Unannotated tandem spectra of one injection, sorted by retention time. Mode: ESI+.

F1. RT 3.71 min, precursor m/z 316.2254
# mz|rel_int
72.083|33
86.098|27
91.056|3
119.050|3
120.082|3
136.076|15
143.119|100
144.121|5
146.119|60
147.123|4
157.134|3
171.113|7
245.186|4
303.146|6

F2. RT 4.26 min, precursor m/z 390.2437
# mz|rel_int
86.098|63
120.082|100
121.086|9
129.104|17
130.067|6
147.048|9
164.076|14
166.086|21
180.105|9
187.146|23
199.182|41
202.088|13
233.167|9
279.170|8

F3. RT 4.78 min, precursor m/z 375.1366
# mz|rel_int
86.097|5
159.093|5
192.104|11
194.117|23
375.135|100

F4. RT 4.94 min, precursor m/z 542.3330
# mz|rel_int
183.150|100
184.151|12
202.086|64
203.089|12
211.145|77
212.146|11
219.114|63
220.113|13
324.231|14
332.198|25
333.202|13
429.247|29
430.252|13
542.336|28

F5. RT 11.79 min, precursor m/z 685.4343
# mz|rel_int
203.060|1
671.127|1
683.446|1
685.434|100

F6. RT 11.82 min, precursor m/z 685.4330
# mz|rel_int
203.055|4
685.433|100

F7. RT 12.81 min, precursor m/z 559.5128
# mz|rel_int
559.515|100

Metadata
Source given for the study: food metagenome
Acquired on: maXis
Extract: ethanol-water (19:1)
Method: C18 reverse phase UHPLC, ESI positive, Bruker maXis impact HD
Setting: solid material, frozen
Material: Kiwi_fruit_raw
Food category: food_source_plant
Study: GFOP - Food - Beverage - Data set 1
